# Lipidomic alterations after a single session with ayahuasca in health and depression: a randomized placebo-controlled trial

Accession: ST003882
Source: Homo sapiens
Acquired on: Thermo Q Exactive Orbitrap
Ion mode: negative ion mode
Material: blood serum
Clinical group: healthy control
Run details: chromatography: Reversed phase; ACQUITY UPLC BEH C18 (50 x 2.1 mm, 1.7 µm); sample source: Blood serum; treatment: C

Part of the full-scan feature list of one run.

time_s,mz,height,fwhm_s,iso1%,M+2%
649,399.203,2.4e5,4,-,-
649,203.030,3.2e5,25,-,-
649,491.246,2.7e5,4,-,-
649,373.010,2.7e5,23,-,-
649,289.129,2.6e5,5,-,-
649,140.972,2.3e5,26,-,-
649,651.247,2.2e5,14,-,-
650,749.702,3.1e5,8,-,-
650,791.713,2.9e5,5,-,-
650,178.124,2.8e5,24,-,-
650,417.322,2.5e5,4,-,-
650,760.404,2.5e5,5,-,-
651,372.886,3.7e5,49,-,-
651,627.520,3.2e5,3,-,-
651,876.302,2.6e5,8,-,-
651,897.347,2.5e5,4,-,-
651,216.918,2.5e5,68,-,-
651,290.883,2.4e5,6,-,-
651,429.249,2.1e5,5,-,-
651,360.017,1.9e5,6,-,-
652,287.045,2.6e5,24,-,-
652,224.993,2.5e5,9,-,-
652,803.749,2.5e5,9,-,-
652,317.019,2.3e5,7,-,-
652,592.921,2.1e5,4,-,-
652,168.914,2.6e5,6,-,-
652,497.167,2.5e5,11,-,-
652,716.591,1.8e5,4,-,-
653,653.536,3.5e5,3,-,-
654,416.976,4.0e5,58,-,-
654,605.462,3.5e5,10,-,-
654,113.061,2.8e5,10,-,-
654,415.198,2.2e5,8,-,-
654,183.103,2.3e5,5,-,-
655,747.723,3.9e5,11,70,-
655,818.592,3.4e5,23,-,-
655,301.078,2.5e5,7,-,-
655,239.128,2.3e5,7,-,-
655,202.997,2.3e5,16,-,-
656,203.982,2.3e5,7,-,-
657,529.463,3.7e5,4,-,-
657,403.234,2.6e5,19,-,-
657,627.019,2.1e5,5,-,-
657,305.161,2.0e5,7,-,-
657,334.993,3.7e5,47,-,-
657,280.979,2.9e5,6,-,-
657,213.026,2.1e5,6,-,-
657,372.939,2.0e5,6,-,-
658,440.949,2.5e5,6,-,-
658,315.181,2.4e5,7,-,-
658,226.145,2.3e5,15,-,-
658,378.985,1.9e5,6,-,-
658,206.995,1.9e5,6,-,-
659,759.403,3.1e5,18,-,-
659,952.828,2.9e5,5,-,-
659,473.276,2.6e5,9,-,-
659,257.052,2.4e5,16,-,-
659,198.975,2.2e5,9,-,-
659,452.456,1.8e5,9,-,-
659,925.809,3.7e5,4,-,-
659,456.935,2.6e5,16,-,-
659,487.291,2.4e5,21,-,-
659,447.224,2.1e5,4,-,-
659,125.097,2.1e5,5,-,-
660,306.027,4.1e5,71,-,-
660,216.004,3.1e5,33,-,-
660,227.129,2.4e5,24,-,-
660,252.979,2.4e5,8,-,-
661,561.327,3.0e5,3,-,-
661,787.755,2.2e5,6,-,-
661,524.333,2.0e5,4,-,-
662,475.255,3.0e5,14,-,-
662,213.015,2.3e5,7,-,-
662,338.239,3.4e5,117,-,-
662,417.322,2.7e5,14,-,-
662,275.026,2.2e5,4,-,-
663,464.016,4.0e5,41,-,-
663,125.043,3.3e5,10,-,-
663,375.239,3.0e5,9,-,-
663,358.962,2.9e5,37,-,-
663,377.967,2.4e5,13,-,-
663,833.796,2.3e5,4,-,-
663,312.973,2.2e5,8,-,-
663,465.987,1.8e5,5,-,-
664,473.280,3.4e5,20,-,-
664,603.252,3.2e5,19,-,-
664,853.534,2.9e5,14,-,-
664,359.208,2.7e5,14,-,-
664,461.240,2.7e5,12,-,-
664,301.129,2.5e5,19,-,-
664,789.770,3.0e5,9,-,-
664,834.545,2.7e5,14,-,-
664,837.558,2.6e5,7,-,-
664,168.914,2.5e5,6,-,-
664,419.228,1.9e5,7,-,-
665,315.181,2.2e5,6,-,-
665,383.280,2.2e5,4,-,-
665,1004.608,2.2e5,4,-,-
665,140.972,2.0e5,7,-,-
666,517.301,2.5e5,18,-,-
666,931.513,2.4e5,7,-,-
666,457.245,2.1e5,16,-,-
667,877.531,3.6e5,18,-,-
667,919.568,2.8e5,8,-,-
667,178.124,2.6e5,8,-,-
667,405.268,2.6e5,22,-,-
667,418.967,2.5e5,4,-,-
667,151.040,2.5e5,25,-,-
667,387.167,2.4e5,5,-,-
668,309.205,2.8e5,14,-,-
668,183.033,2.5e5,6,-,-
669,550.565,3.8e5,8,-,-
669,963.552,3.2e5,17,-,-
669,248.080,3.0e5,7,-,-
669,422.302,2.6e5,11,-,-
669,440.950,2.4e5,5,-,-
669,1043.529,2.0e5,7,-,-
669,585.330,1.5e5,5,-,-
669,909.564,3.9e5,15,-,-
669,937.595,3.5e5,15,-,-
669,926.579,3.4e5,16,-,-
669,702.597,3.1e5,17,-,-
669,287.114,2.3e5,4,-,-
669,229.144,2.3e5,14,-,-
669,257.176,2.2e5,6,-,-
669,343.212,1.9e5,6,-,-
670,194.989,2.6e5,17,-,-
670,591.572,2.4e5,6,-,-
670,544.287,2.3e5,6,-,-
671,445.244,4.1e5,26,-,-
671,227.092,2.4e5,8,-,-
672,255.124,3.6e5,20,-,-
672,294.179,2.7e5,7,-,-
672,807.622,2.5e5,5,-,-
672,150.002,2.1e5,6,-,-
672,313.129,2.9e5,23,-,-
672,831.817,2.5e5,8,-,-
672,748.584,2.4e5,6,-,-
672,133.992,2.3e5,3,-,-
672,312.973,1.8e5,6,-,-
673,873.586,3.4e5,10,-,-
673,375.239,3.4e5,7,-,-
673,1004.611,3.0e5,4,-,-
673,982.562,2.8e5,10,-,-
673,327.190,2.7e5,4,-,-
673,399.203,2.2e5,4,-,-
673,999.866,2.2e5,7,-,-
674,875.572,3.6e5,14,-,-
674,479.484,3.4e5,19,-,-
674,1007.583,2.7e5,4,100,-
674,269.176,2.7e5,7,-,-
674,1076.594,2.5e5,9,-,-
674,747.582,3.5e5,18,-,-
674,391.198,3.2e5,11,-,-
674,800.556,2.9e5,12,-,-
674,151.040,2.6e5,5,-,-
674,447.271,2.4e5,19,-,-
674,425.328,2.4e5,6,-,-
675,362.982,3.7e5,75,-,-
675,962.554,3.5e5,14,-,-
675,531.317,2.7e5,10,-,-
675,287.045,2.2e5,6,-,-
676,144.111,2.7e5,8,-,-
676,977.921,2.7e5,15,-,-
676,198.976,2.7e5,29,-,-
676,971.832,2.4e5,4,-,-
676,171.066,2.1e5,7,-,-
676,102.851,1.9e5,5,-,-
677,520.971,2.1e5,4,-,-
677,280.979,3.5e5,77,-,-
677,868.608,3.4e5,22,-,-
677,285.271,3.1e5,32,-,-
677,1111.569,2.9e5,8,-,-
677,125.043,2.6e5,11,-,-
677,224.993,2.2e5,5,-,-
677,217.088,2.1e5,12,-,-
677,153.092,2.0e5,7,-,-
678,782.591,3.9e5,14,-,-
678,898.611,3.4e5,5,-,-
678,801.551,3.2e5,12,-,-
678,475.175,2.9e5,16,-,-
678,964.552,2.3e5,5,-,-
678,835.616,2.2e5,6,-,-
678,789.629,2.0e5,4,-,-
679,871.593,3.8e5,11,-,-
679,237.993,2.3e5,5,-,-
679,401.254,2.2e5,11,-,-
680,419.240,2.4e5,9,-,-
680,203.983,2.1e5,5,-,-
680,379.198,2.0e5,4,-,-
680,358.962,3.1e5,51,-,-
680,547.312,2.9e5,6,-,-
680,170.911,2.3e5,24,-,-
680,271.155,2.3e5,15,-,-
680,360.977,2.1e5,9,-,-
681,523.256,3.0e5,6,-,-
681,476.983,2.6e5,9,-,-
681,100.934,2.2e5,5,-,-
681,238.990,2.1e5,6,-,-
682,849.631,3.7e5,17,-,-
682,592.281,3.2e5,19,-,-
682,668.603,3.0e5,4,-,-
682,355.011,2.9e5,9,-,-
682,859.618,2.7e5,11,-,-
682,255.160,2.6e5,7,-,-
682,188.035,2.2e5,7,-,-
682,102.851,2.0e5,5,-,-
682,555.302,1.9e5,6,-,-
682,807.622,3.8e5,8,-,-
682,351.252,2.7e5,63,-,-
682,495.225,2.4e5,6,-,-
682,483.173,2.4e5,11,-,-
682,353.306,2.1e5,8,-,-
682,389.077,1.9e5,4,-,-
683,457.999,2.7e5,14,-,-
683,135.045,2.7e5,66,-,-
683,489.248,2.3e5,4,-,-
683,443.228,2.2e5,12,-,-
683,291.008,2.1e5,6,-,-
683,224.023,2.1e5,6,-,-
684,125.097,2.3e5,17,-,-
684,281.174,2.3e5,13,-,-
684,389.290,2.1e5,8,-,-
685,521.530,3.7e5,16,-,-
685,621.001,3.0e5,83,-,-
685,494.341,2.4e5,11,-,-
685,851.631,2.1e5,4,-,-
685,216.918,2.0e5,13,-,-
685,266.151,2.7e5,19,-,-
685,520.971,2.0e5,4,-,-
686,357.156,2.7e5,23,-,-
686,194.989,2.3e5,14,-,-
686,341.137,1.7e5,4,-,-
687,509.354,3.1e5,19,-,-
687,885.901,2.9e5,9,-,-
687,477.325,2.6e5,12,-,-
687,410.163,2.4e5,14,-,-
687,451.211,2.2e5,10,-,-
687,313.202,1.9e5,8,-,-
687,355.285,2.2e5,9,-,-
687,355.176,2.0e5,5,-,-
688,591.318,2.8e5,23,-,-
688,461.276,2.6e5,14,-,-
688,494.225,1.9e5,5,-,-
688,411.179,1.9e5,4,-,-
689,700.617,3.9e5,11,-,-
689,273.098,1.8e5,5,-,-
690,250.982,3.5e5,13,-,-
690,847.652,3.3e5,19,-,-
690,257.052,2.8e5,32,-,-
690,418.215,2.4e5,6,-,-
690,283.118,2.2e5,6,-,-
690,509.253,2.1e5,4,-,-
690,343.140,2.0e5,8,-,-
690,525.247,1.9e5,5,-,-
690,216.989,1.9e5,8,-,-
690,369.192,2.3e5,27,-,-
690,311.150,2.0e5,5,-,-
690,151.076,1.9e5,10,-,-
690,501.307,1.9e5,6,-,-
691,549.561,3.0e5,14,-,-
691,341.223,1.8e5,4,-,-
692,377.218,3.3e5,24,-,-
692,927.947,2.6e5,4,-,-
692,243.087,2.3e5,5,-,-
692,182.989,1.9e5,8,-,-
692,213.077,1.8e5,6,-,-
692,335.127,2.3e5,10,-,-
692,255.087,2.2e5,7,-,-
692,159.976,1.9e5,9,-,-
692,397.332,1.9e5,6,-,-
693,357.228,2.5e5,97,-,-
693,150.002,2.5e5,9,-,-
693,110.976,2.3e5,11,-,-
694,475.175,2.9e5,12,-,-
694,411.179,2.3e5,9,-,-
694,202.997,2.1e5,9,-,-
694,101.061,2.0e5,8,-,-
694,427.234,2.0e5,11,-,-
694,111.045,1.7e5,5,-,-
694,217.088,1.7e5,4,-,-
694,395.148,1.7e5,6,-,-
695,745.781,3.9e5,7,59,-
695,206.995,3.2e5,22,-,-
695,457.999,2.7e5,22,-,-
695,627.018,2.6e5,11,-,-
695,253.144,2.5e5,9,-,-
695,227.054,2.4e5,14,-,-
695,469.158,2.3e5,21,-,-
695,432.951,2.0e5,12,-,-
695,187.061,1.9e5,6,-,-
695,214.109,1.8e5,4,-,-
696,318.995,2.5e5,9,-,-
697,475.291,2.3e5,13,-,-
697,517.265,2.3e5,8,-,-
697,158.127,3.8e5,127,-,-
697,413.327,2.6e5,9,-,-
697,359.244,2.2e5,7,-,-
697,377.967,2.0e5,4,-,-
697,325.142,1.9e5,8,-,-
698,473.279,4.1e5,22,-,-
698,217.014,4.0e5,18,-,-
698,194.989,2.4e5,5,-,-
698,159.103,2.3e5,12,-,-
698,478.230,2.1e5,6,-,-
698,178.978,2.1e5,11,-,-
698,144.111,1.8e5,6,-,-
699,139.076,3.0e5,95,-,-
699,577.592,2.7e5,14,-,-
700,471.259,2.6e5,7,-,-
700,141.012,2.5e5,23,-,-
700,231.087,2.2e5,19,-,-
700,141.092,2.2e5,5,-,-
700,143.035,2.2e5,16,-,-
700,361.043,2.0e5,9,-,-
700,669.296,4.0e5,27,-,-
700,787.827,3.8e5,6,-,-
700,229.181,3.4e5,89,-,-
700,485.309,2.9e5,37,-,-
700,401.255,2.7e5,15,-,-
700,531.317,2.7e5,81,-,-
700,383.144,2.6e5,27,-,-
700,467.205,2.2e5,8,-,-
700,689.557,2.2e5,11,-,-
700,455.265,2.1e5,3,-,-
700,243.196,2.0e5,14,-,-
700,297.170,1.9e5,6,-,-
700,445.280,1.8e5,4,-,-
701,670.574,3.8e5,11,-,-
701,801.843,3.0e5,5,-,-
701,443.228,2.7e5,6,-,-
701,465.987,2.2e5,12,-,-
701,313.275,2.0e5,8,-,-
701,149.061,2.0e5,6,-,-
701,355.153,1.7e5,8,-,-
702,371.280,2.3e5,10,-,-
702,431.192,2.2e5,14,-,-
702,214.109,2.0e5,4,-,-
703,309.205,3.9e5,76,-,-
703,399.239,3.6e5,72,-,-
703,381.168,3.0e5,18,-,-
703,382.341,2.8e5,24,-,-
703,503.250,2.5e5,6,-,-
703,483.173,1.9e5,9,-,-
704,327.145,3.8e5,100,-,-
704,487.255,3.3e5,29,-,-
704,387.275,2.1e5,7,-,-
704,353.199,2.0e5,11,-,-
705,425.327,3.8e5,48,-,-
705,477.270,3.5e5,29,-,-
705,411.179,3.3e5,20,-,-
705,397.161,2.2e5,6,-,-
705,169.051,1.8e5,11,-,-
705,309.174,3.6e5,99,-,-
705,409.332,3.0e5,33,-,-
705,327.218,2.9e5,79,-,-
705,418.215,2.9e5,25,-,-
705,501.307,2.8e5,32,-,-
705,431.265,2.6e5,30,-,-
705,477.325,2.4e5,14,-,-
705,371.244,2.1e5,11,-,-
706,433.208,4.0e5,69,-,-
706,457.281,3.1e5,67,-,-
706,228.041,3.0e5,24,-,-
706,447.271,2.7e5,20,-,-
706,829.874,2.7e5,7,-,-
706,320.110,2.1e5,6,-,-
706,301.011,2.0e5,11,-,-
706,432.951,1.8e5,6,-,-
707,183.103,3.9e5,92,-,-
707,311.223,3.3e5,55,-,-
707,355.212,2.3e5,17,-,-
707,166.087,2.2e5,6,-,-
707,209.067,2.1e5,31,-,-
707,159.976,1.9e5,9,-,-
708,294.179,4.0e5,94,-,-
708,343.212,3.2e5,76,-,-
708,261.134,2.7e5,92,-,-
708,319.176,3.6e5,92,-,-
708,533.296,2.7e5,5,-,-
708,365.236,2.5e5,6,-,-
708,302.999,2.3e5,30,-,-
708,151.076,1.9e5,5,-,-
709,387.239,2.7e5,13,-,-
709,401.254,2.5e5,8,-,-
709,491.249,2.5e5,8,-,-
709,325.166,2.1e5,7,-,-
710,187.134,3.7e5,110,-,-
710,255.088,2.9e5,9,-,-
710,397.332,2.8e5,72,-,-
710,471.260,2.7e5,42,-,-
710,392.156,2.7e5,35,-,-
710,353.173,2.0e5,5,-,-
710,126.905,1.8e5,5,-,-
710,323.221,4.0e5,76,-,-
710,408.190,3.8e5,108,-,-
710,329.233,3.5e5,82,-,-
710,355.176,3.4e5,32,-,-
710,399.202,3.2e5,45,-,-
710,517.301,3.0e5,71,-,-
